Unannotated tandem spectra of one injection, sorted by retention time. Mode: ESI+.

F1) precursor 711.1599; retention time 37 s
strong (>30%): 461.127 505.117 711.160
medium (5-30%): 667.170 287.074 523.128 462.130 506.120 479.138 625.160
weak (<5%): 329.085 493.117 419.117 668.174

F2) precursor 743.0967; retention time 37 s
strong (>30%): 270.990 337.022 555.065 246.990 289.001 277.001 319.012 361.022 375.002 469.065 379.033 451.055
medium (5-30%): 313.002 301.973 537.054 423.022 307.012 525.056 405.011 240.979 360.038 332.988 198.969 331.012 556.068 378.049 331.983 393.013

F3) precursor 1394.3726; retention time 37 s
strong (>30%): 333.082 201.040 145.050 315.072
medium (5-30%): 229.071 407.082 219.051 189.040 115.039 171.029 247.082 143.034
weak (<5%): 447.115 202.043 211.060 133.050 265.092 334.084 146.053 1102.323 778.871 873.265 576.631 492.423 174.195 303.185 132.888 873.169

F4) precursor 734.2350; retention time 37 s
strong (>30%): 201.040 145.050 479.139 315.071 279.046 333.082
medium (5-30%): 115.039 229.071 480.141 189.040 437.128 143.034 219.050 280.049 178.107 247.081 171.029 438.132 689.154 211.061 648.144 375.052 647.140
weak (<5%): 364.999 528.194 146.053 124.045 545.106

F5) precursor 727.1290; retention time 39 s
strong (>30%): 333.050 521.091 477.101 291.039 387.061 539.094 345.050
medium (5-30%): 727.134 314.055 273.029 495.108 435.082 158.997 381.071 334.054 540.099 231.018 478.106 177.007 522.094 321.050 363.061 357.049 369.050 213.007 683.144
weak (<5%): 521.055 407.059

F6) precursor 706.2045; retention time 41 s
strong (>30%): 201.040 145.050 315.071 333.082
medium (5-30%): 115.039 229.071 143.034 189.040 219.050 171.029 247.082 211.060 316.075
weak (<5%): 202.043 334.085 133.050 407.083 105.018

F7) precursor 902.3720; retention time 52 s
strong (>30%): 145.050 163.060 127.039
medium (5-30%): 325.113
weak (<5%): 109.029 289.092 271.082 146.053 204.087

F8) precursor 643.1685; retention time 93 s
strong (>30%): 349.049 166.087 295.129 120.081 277.119 331.038
medium (5-30%): 304.051 390.076 305.058 303.044 276.056 278.103 350.052 287.048 167.090 367.059
weak (<5%): 259.108 385.086 332.041 258.045 232.097 296.133 372.065 391.078 186.092 231.113 278.120 277.060

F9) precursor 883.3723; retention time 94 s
strong (>30%): 295.129 166.087
medium (5-30%): 120.081 296.133
weak (<5%): 278.103 167.090

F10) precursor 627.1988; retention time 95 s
strong (>30%): 351.087 333.076 374.103
medium (5-30%): 352.091 222.044 498.155 369.116
weak (<5%): 334.080 334.060 166.087 295.129 315.065 245.060 375.106 240.055 120.081

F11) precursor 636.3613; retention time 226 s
strong (>30%): 311.197 293.186
medium (5-30%): 185.129 312.201 168.102 211.181
weak (<5%): 212.165 219.134 326.172 186.113 194.154 429.308 294.190 119.118

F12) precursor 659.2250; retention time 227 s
strong (>30%): 659.225
medium (5-30%): 539.205 344.070 538.322 460.105 470.182 641.216 512.136 343.062 529.162
weak (<5%): 611.207 480.167 539.324 361.072 443.077 355.095 498.178 345.075 499.163 540.207 547.170 426.075 444.085 342.054 337.084 629.214 314.036 442.094

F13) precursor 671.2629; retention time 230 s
strong (>30%): 671.262
medium (5-30%): 482.219
weak (<5%): 483.224 510.215 126.055 653.252 383.127 365.117 338.129 465.217 492.203 242.121 545.195 162.076 382.120 654.259 571.173 273.108 630.235 336.114 447.206 330.139 602.237

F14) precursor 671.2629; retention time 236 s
strong (>30%): 671.263
medium (5-30%): 482.220
weak (<5%): 483.223 510.215 273.109 126.055 653.250 162.076 383.128 465.216 336.115 545.195 338.130 313.973 630.238 305.080 344.362 404.057 473.418 242.121 190.990 101.065 292.084

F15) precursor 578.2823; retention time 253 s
strong (>30%): 227.139 185.129 271.129 128.107
medium (5-30%): 308.161 390.167 168.102 228.143 186.113 271.165 253.119
weak (<5%): 272.133 211.108 186.132 172.097

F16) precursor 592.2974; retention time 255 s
strong (>30%): 285.145 201.124
medium (5-30%): 186.113 308.161 286.148 390.167
weak (<5%): 102.092

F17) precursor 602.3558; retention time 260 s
strong (>30%): 311.197
medium (5-30%): 293.186 185.129 312.200 168.102 374.172 292.166
weak (<5%): 212.165 211.181 186.113 194.154 109.065 294.190 302.151

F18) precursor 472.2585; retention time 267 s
strong (>30%): 374.172 292.166
medium (5-30%): 181.097 472.257 375.175 275.139
weak (<5%): 293.170 162.055 153.103 172.144 274.155 185.129 197.129

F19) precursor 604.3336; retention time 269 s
strong (>30%): 297.181 279.171
medium (5-30%): 374.172 198.149 171.113 292.166 390.166 298.185 308.161 313.213 185.129 375.176
weak (<5%): 154.087 201.124 172.097 180.139 280.174 197.165 313.176 492.283 312.164 231.207 168.102 186.113

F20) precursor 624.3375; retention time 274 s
strong (>30%): 624.338
medium (5-30%): 594.327
weak (<5%): 595.331

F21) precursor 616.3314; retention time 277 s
strong (>30%): 374.172 325.177 243.171 325.213
medium (5-30%): 168.102 186.113 307.202 185.129 292.166 307.166 375.175 598.324 616.332 388.187 326.180 211.108 226.144 309.181 326.216
weak (<5%): 123.080 225.160 279.170 244.174 275.140 208.134 100.039 203.139 197.129

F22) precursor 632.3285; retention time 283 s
strong (>30%): 325.176 186.113 168.102
medium (5-30%): 307.166 185.129 326.180 390.166 226.144 308.160 211.108 208.134 279.171
weak (<5%): 325.213 100.039 187.116 229.119

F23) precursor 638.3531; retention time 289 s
strong (>30%): 638.354
medium (5-30%): 608.343
weak (<5%): 609.345

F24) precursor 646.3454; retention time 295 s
strong (>30%): 339.192
medium (5-30%): 240.160 321.182 168.102 139.076 340.196 201.124 186.113 390.167 121.065 308.161 185.129
weak (<5%): 137.060 222.150 293.187 211.108 100.039

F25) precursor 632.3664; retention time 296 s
strong (>30%): 325.213 307.202
medium (5-30%): 185.129 326.216 168.102 390.167 226.181 308.161 308.205 208.170 123.081
weak (<5%): 225.197 186.113 203.139

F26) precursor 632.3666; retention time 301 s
strong (>30%): 325.213 307.202
medium (5-30%): 185.129 326.216 168.102 390.166 226.181 308.161 308.205 208.170
weak (<5%): 123.081 225.197 186.113 203.139

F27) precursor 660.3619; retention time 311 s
strong (>30%): 353.208
medium (5-30%): 168.102 186.113 335.197 354.211 307.202 254.176 185.129 236.165 308.161 390.167
weak (<5%): 151.076 211.108 100.039 253.119 125.096 123.081

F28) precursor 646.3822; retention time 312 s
strong (>30%): 339.229 321.218
medium (5-30%): 185.129 168.102 340.232 390.167 240.196 308.161 322.221 222.186
weak (<5%): 109.101 239.212 186.113 137.096 203.139

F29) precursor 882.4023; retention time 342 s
strong (>30%): 110.071 474.239 112.087 492.250
medium (5-30%): 156.077 288.098 456.229 127.075 296.103 152.080 368.161 300.098 270.197 122.072 475.242
weak (<5%): 493.253 446.244 117.070 259.097 536.240 257.081 405.169 176.118 298.119 387.158 205.050 119.086 159.117

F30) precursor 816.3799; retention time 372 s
strong (>30%): 470.218 452.208
medium (5-30%): 471.222 142.086 453.212 248.165
weak (<5%): 346.129 434.196 278.066 179.094 127.075 274.071 117.070 128.071

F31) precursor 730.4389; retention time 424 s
strong (>30%): 405.276 251.139 306.243
medium (5-30%): 406.279 390.167 152.107 308.161 252.143
weak (<5%): 127.076 307.246 250.181 185.129 404.299 423.286 223.145 155.143 403.296

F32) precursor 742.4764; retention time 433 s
strong (>30%): 417.312
medium (5-30%): 185.129 318.280 418.315 390.167 399.301 308.161 186.113 233.190 168.102
weak (<5%): 121.101 205.195 319.283 135.117 109.101 211.108

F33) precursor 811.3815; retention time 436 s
strong (>30%): 793.372
medium (5-30%): 794.375 673.351 344.070 775.363 604.329 543.178
weak (<5%): 674.351 343.062 361.073 614.314 763.363 526.152 811.389 776.360 443.078 123.081

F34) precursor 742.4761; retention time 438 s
strong (>30%): 417.312
medium (5-30%): 185.129 318.280 418.315 435.323 390.167 308.161 233.190 399.301 374.172 168.102 186.113 205.195 121.101
weak (<5%): 203.140 123.042 107.049 123.081 433.307 335.307 319.284 123.117 336.290 135.117 211.108 436.325 109.101 451.316

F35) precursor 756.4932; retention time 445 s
strong (>30%): 431.328
medium (5-30%): 185.129 332.295 432.331 390.166 308.161 413.318 186.113 247.206 168.102
weak (<5%): 121.101 219.211 738.405 135.117 123.081 109.101 123.042 333.299 374.171 211.108

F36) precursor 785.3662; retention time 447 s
strong (>30%): 785.367 767.356
medium (5-30%): 344.070 665.346 768.359 561.190 513.181 543.178 461.338 343.062 361.072 526.152 555.180
weak (<5%): 345.074 545.193 666.347 443.078 342.054 123.042 755.356 766.345 460.105 428.091 647.334 185.129 749.346 426.075 767.431

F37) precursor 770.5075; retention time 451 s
strong (>30%): 445.343
medium (5-30%): 185.129 346.311 446.347 308.161 427.333 390.167 374.172 186.113 168.102 121.101 261.222
weak (<5%): 347.315 135.117 233.227 292.166

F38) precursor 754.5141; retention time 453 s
strong (>30%): 374.172 445.343 363.338
medium (5-30%): 185.129 346.311 292.166 375.176 446.347 429.311 736.504 364.341 168.102
weak (<5%): 427.332 123.081 347.314 121.101 186.113 261.222 233.227 718.489 390.166 123.042 275.139 167.118 101.060 181.083 107.049 737.505

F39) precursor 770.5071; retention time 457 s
strong (>30%): 445.343
medium (5-30%): 185.129 346.311 446.347 427.333 390.167 308.161 186.113 168.102
weak (<5%): 261.222 121.101 233.227 347.315 135.117 107.049

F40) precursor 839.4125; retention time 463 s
strong (>30%): 821.403 822.406
medium (5-30%): 701.383 344.070 803.393 543.178 632.361
weak (<5%): 702.385 343.062 526.151 579.535 791.395 820.410 361.073 517.272 443.078 660.356

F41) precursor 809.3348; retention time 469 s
strong (>30%): 285.095 411.163
medium (5-30%): 421.163 286.099
weak (<5%): 283.079 412.166 127.076 445.058

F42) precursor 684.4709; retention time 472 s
strong (>30%): 374.172 393.312 311.306 185.129
medium (5-30%): 294.280 292.166 375.175 394.316 209.190 684.475 123.042 666.461
weak (<5%): 186.113 168.102 275.140 312.310 123.081 162.055 172.145 109.101 356.161

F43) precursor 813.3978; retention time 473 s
strong (>30%): 813.398 795.388
medium (5-30%): 344.070 693.377 796.391 561.189 513.180 543.177 343.062 555.179 675.366 526.150 361.073
weak (<5%): 694.381 624.357 345.075 460.105 428.091 562.191 342.055 777.376 443.079 634.341 545.195 123.081 783.387 123.042 316.051

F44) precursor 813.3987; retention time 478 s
strong (>30%): 813.399 795.388
medium (5-30%): 344.070 693.377 796.390 561.189 543.178 526.151 513.180 624.355 343.062
weak (<5%): 361.072 675.367 694.378 634.342 345.075 443.077 555.180 777.377 460.105 428.092 625.222 783.389 696.358 491.258 652.351 426.076 342.054

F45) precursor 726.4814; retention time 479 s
strong (>30%): 419.328 185.129 320.295
medium (5-30%): 420.331 308.161 186.113 390.167 168.102 321.299
weak (<5%): 685.437 374.172 235.206 401.317 109.102

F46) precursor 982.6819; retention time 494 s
strong (>30%): 401.240 183.150 211.144 282.182 493.401
medium (5-30%): 229.155 300.192 394.333 353.220 383.230 582.450 452.287 494.404 412.343 381.250 571.346 402.244 325.224 353.255 189.124 564.438
weak (<5%): 371.230 184.153 475.391 169.098 286.177 424.292 511.411

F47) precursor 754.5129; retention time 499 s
strong (>30%): 447.359 348.327 185.129
medium (5-30%): 448.362 390.167 308.161 186.113 349.330 168.102 164.009
weak (<5%): 613.517 263.237 123.042 123.081 374.171 292.165 120.966 245.227 591.535 109.101 167.118 209.079

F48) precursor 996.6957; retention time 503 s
strong (>30%): 183.150 211.144 415.256 282.182 493.401 229.155
medium (5-30%): 397.245 300.192 187.108 394.332 205.119 412.343 381.250 353.219 582.448 494.405 353.255 189.123 416.259 452.287 169.098 399.260 325.224 470.299 564.439 371.230
weak (<5%): 511.412 254.187

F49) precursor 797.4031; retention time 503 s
strong (>30%): 678.385 344.070 679.388 345.073 780.396
medium (5-30%): 781.397 609.364 544.181 343.061 619.348 677.383 637.359 768.396 543.178 527.154 361.073 610.366 556.182 362.076 769.399 545.185 620.352 681.364 346.076 444.081 461.108 608.360 494.276

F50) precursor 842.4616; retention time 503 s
strong (>30%): 797.404
medium (5-30%): 798.407 677.382 344.070
weak (<5%): 779.393 543.178 608.361 678.385

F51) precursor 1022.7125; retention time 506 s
strong (>30%): 183.150 415.256 211.145 282.182 519.417
medium (5-30%): 229.155 187.108 300.192 420.348 397.245 381.251 438.359 205.119 353.219 353.256 608.462 520.417 452.287 254.187 123.042 399.260 537.427 268.166 398.248
weak (<5%): 134.081 416.259 253.829 470.297

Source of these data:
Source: Streptomyces sp.
MS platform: Q Exactive
Study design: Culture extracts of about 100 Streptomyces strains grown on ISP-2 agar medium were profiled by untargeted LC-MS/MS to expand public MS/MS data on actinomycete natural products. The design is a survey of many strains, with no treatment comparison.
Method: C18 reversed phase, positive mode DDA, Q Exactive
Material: culture extract
Extract: methanol
Time: 14 days
Medium: ISP-2 agar
Study: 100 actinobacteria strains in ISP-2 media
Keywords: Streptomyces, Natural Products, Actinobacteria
